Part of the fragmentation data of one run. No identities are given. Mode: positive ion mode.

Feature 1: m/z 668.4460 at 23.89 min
1) 668.4468[100]
2) 666.4534[1]
3) 665.9514[1]
4) 634.9355[1]
5) 634.4346[1]
6) 602.9089[1]
7) 602.4061[2]
8) 310.2823[1]
9) 309.2783[3]
10) 307.2627[2]
11) 228.2021[1]
12) 227.2007[6]
13) 81.0699[1]

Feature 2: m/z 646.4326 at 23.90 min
1) 646.4335[100]
2) 612.9213[1]
3) 612.4227[2]
4) 307.2643[1]

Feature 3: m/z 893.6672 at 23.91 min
1) 893.6680[100]
2) 891.6549[4]
3) 828.7130[5]
4) 827.7093[9]

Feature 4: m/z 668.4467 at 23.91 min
1) 668.4465[100]
2) 665.9474[1]
3) 634.9349[1]
4) 634.4332[2]
5) 309.2785[2]
6) 308.2668[1]
7) 307.2625[2]
8) 227.2014[2]

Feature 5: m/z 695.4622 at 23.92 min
1) 695.4616[100]
2) 664.4374[1]
3) 624.9196[1]
4) 309.2783[2]
5) 227.2005[3]

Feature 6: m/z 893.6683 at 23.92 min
1) 893.6675[100]
2) 891.6541[4]
3) 828.7109[4]
4) 827.7095[10]

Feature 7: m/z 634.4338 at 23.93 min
1) 634.4332[100]
2) 362.9269[1]
3) 226.9512[5]
4) 90.9768[2]

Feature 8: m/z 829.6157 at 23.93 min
1) 829.6156[100]
2) 827.7081[3]
3) 695.9640[3]
4) 695.4618[3]

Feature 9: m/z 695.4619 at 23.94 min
1) 695.4617[100]
2) 310.2833[1]
3) 309.2793[2]
4) 227.2004[4]

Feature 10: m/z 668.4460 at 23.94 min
1) 668.4459[100]
2) 635.4380[1]
3) 634.9347[2]
4) 634.4321[2]
5) 309.2779[1]
6) 307.2637[2]
7) 227.2001[1]

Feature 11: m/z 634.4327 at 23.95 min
1) 634.4337[100]
2) 632.4189[1]
3) 598.3939[1]
4) 226.9507[4]
5) 90.9771[2]

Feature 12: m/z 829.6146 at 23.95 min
1) 829.6157[100]
2) 827.7119[3]
3) 827.5269[3]
4) 695.9644[5]
5) 695.4614[6]

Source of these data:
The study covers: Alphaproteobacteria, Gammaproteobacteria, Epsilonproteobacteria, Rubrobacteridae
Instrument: maXis
Preparation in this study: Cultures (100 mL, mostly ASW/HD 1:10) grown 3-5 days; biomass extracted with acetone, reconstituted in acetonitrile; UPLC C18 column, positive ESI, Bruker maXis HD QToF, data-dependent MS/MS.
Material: bacterial cells
Extract: acetone extract of biomass
Method: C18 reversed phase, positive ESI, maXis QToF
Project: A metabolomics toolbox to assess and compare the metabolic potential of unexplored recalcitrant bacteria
